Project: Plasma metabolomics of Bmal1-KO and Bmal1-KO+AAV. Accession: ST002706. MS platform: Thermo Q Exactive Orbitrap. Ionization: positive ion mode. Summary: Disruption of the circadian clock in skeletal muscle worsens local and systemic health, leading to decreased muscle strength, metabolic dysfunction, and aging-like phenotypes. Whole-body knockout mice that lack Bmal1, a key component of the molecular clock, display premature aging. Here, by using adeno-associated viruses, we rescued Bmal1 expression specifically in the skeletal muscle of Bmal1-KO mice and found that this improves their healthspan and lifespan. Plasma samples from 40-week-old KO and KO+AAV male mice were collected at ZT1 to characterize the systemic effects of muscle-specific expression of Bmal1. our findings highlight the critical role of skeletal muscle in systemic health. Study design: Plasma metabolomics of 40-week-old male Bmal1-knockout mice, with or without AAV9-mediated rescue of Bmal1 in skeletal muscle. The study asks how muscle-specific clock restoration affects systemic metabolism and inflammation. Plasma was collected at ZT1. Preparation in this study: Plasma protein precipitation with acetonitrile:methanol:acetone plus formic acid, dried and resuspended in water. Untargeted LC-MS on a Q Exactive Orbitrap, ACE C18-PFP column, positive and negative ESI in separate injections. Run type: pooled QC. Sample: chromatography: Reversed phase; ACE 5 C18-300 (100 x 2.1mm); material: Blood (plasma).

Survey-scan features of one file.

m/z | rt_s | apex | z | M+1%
342.084 | 517 | 4.7e5 | 1 | 12
109.101 | 520 | 8.6e5 | 1 | 9
127.112 | 520 | 5.4e5 | 1 | 9
81.521 | 520 | 4.3e5 | - | -
88.076 | 522 | 7.7e5 | - | -
178.034 | 523 | 1.9e6 | 1 | 5
132.029 | 523 | 1.3e6 | 1 | 4
134.045 | 523 | 2.2e7 | 1 | 5
256.078 | 523 | 2.6e6 | 1 | 10
116.034 | 523 | 1.8e6 | 1 | 5
88.040 | 523 | 1.4e6 | 1 | 3
160.024 | 523 | 8.7e5 | 1 | 5
138.013 | 523 | 4.7e5 | - | -
149.521 | 523 | 4.6e5 | - | -
163.132 | 539 | 2.1e6 | 1 | 9
185.114 | 539 | 1.2e6 | 1 | 8
81.521 | 551 | 4.7e5 | - | -
81.521 | 558 | 4.5e5 | - | -
81.521 | 561 | 4.7e5 | - | -
253.144 | 562 | 4.4e5 | 1 | 15
81.521 | 563 | 4.9e5 | - | -
81.521 | 564 | 4.7e5 | - | -
171.101 | 565 | 4.0e5 | 1 | 10
81.521 | 568 | 5.6e5 | - | -
171.149 | 571 | 1.4e6 | 1 | 10
81.521 | 571 | 5.1e5 | - | -
157.122 | 572 | 4.0e5 | 1 | 9
81.521 | 575 | 5.0e5 | - | -
218.211 | 582 | 7.1e5 | 1 | 13
141.091 | 583 | 8.3e5 | 1 | 9
81.521 | 584 | 5.0e5 | - | -
81.521 | 590 | 5.5e5 | - | -
111.080 | 597 | 4.7e5 | 1 | 8
81.521 | 597 | 5.6e5 | - | -
81.521 | 601 | 6.2e5 | - | -
81.521 | 607 | 5.5e5 | - | -
81.521 | 609 | 5.4e5 | - | -
143.064 | 610 | 4.0e5 | 1 | 8
81.521 | 612 | 6.4e5 | - | -
155.106 | 613 | 6.7e5 | 1 | 10
187.132 | 613 | 4.2e5 | 1 | 11
157.122 | 614 | 5.4e5 | 1 | 10
81.521 | 622 | 6.6e5 | - | -
167.012 | 622 | 6.5e5 | - | -
171.137 | 625 | 9.2e5 | 1 | 11
81.521 | 626 | 5.7e5 | - | -
81.521 | 633 | 6.1e5 | - | -
277.127 | 640 | 5.3e5 | 1 | 14
299.109 | 640 | 7.2e5 | 1 | 15
81.521 | 640 | 5.9e5 | - | -
155.106 | 642 | 7.8e5 | 1 | 11
244.190 | 642 | 7.6e5 | 1 | 14
226.179 | 642 | 5.9e5 | 1 | 12
81.521 | 645 | 6.0e5 | - | -
81.521 | 652 | 5.4e5 | - | -
81.521 | 654 | 5.7e5 | - | -
201.148 | 655 | 4.9e5 | 1 | 12
81.521 | 657 | 6.4e5 | - | -
246.242 | 658 | 3.6e6 | 1 | 15
81.521 | 662 | 6.2e5 | - | -
102.034 | 663 | 5.1e6 | - | -
102.536 | 663 | 4.6e5 | - | -
130.086 | 664 | 1.7e7 | 1 | 6
132.102 | 664 | 8.0e6 | 1 | 7
176.091 | 664 | 2.4e6 | 1 | 8
112.076 | 664 | 7.7e5 | 1 | 6
86.097 | 664 | 5.4e5 | 1 | 7
158.081 | 664 | 4.9e5 | 1 | 7
254.135 | 664 | 4.2e5 | 1 | 12
140.068 | 666 | 1.5e6 | - | -
81.521 | 669 | 6.0e5 | - | -
231.158 | 669 | 4.8e5 | 1 | 12
331.247 | 674 | 6.2e5 | 1 | 20
185.153 | 676 | 9.8e5 | 1 | 11
192.138 | 676 | 6.0e5 | 1 | 13
81.521 | 676 | 6.3e5 | - | -
181.085 | 678 | 5.1e5 | 1 | 10
163.111 | 679 | 1.2e6 | 1 | 11
81.521 | 682 | 6.3e5 | - | -
94.045 | 689 | 1.6e6 | - | -
250.177 | 689 | 5.3e5 | - | -
158.154 | 691 | 6.7e6 | 1 | 9
228.195 | 691 | 7.4e5 | - | -
228.231 | 691 | 6.3e5 | 1 | 15
215.164 | 693 | 4.3e5 | 1 | 12
81.521 | 695 | 6.4e5 | - | -
81.521 | 697 | 6.1e5 | - | -
279.092 | 697 | 8.2e5 | 1 | 20
245.174 | 700 | 4.5e5 | 1 | 12
185.153 | 700 | 5.8e5 | 1 | 12
122.547 | 704 | 6.1e5 | - | -
81.521 | 705 | 5.9e5 | - | -
137.132 | 707 | 1.3e6 | 1 | 10
331.247 | 709 | 5.6e5 | 1 | 20
169.122 | 709 | 4.2e5 | 1 | 12
81.521 | 711 | 5.6e5 | - | -
81.521 | 714 | 5.6e5 | - | -
81.521 | 718 | 5.7e5 | - | -
199.169 | 721 | 9.1e5 | 1 | 13
367.331 | 726 | 5.5e5 | 1 | 24
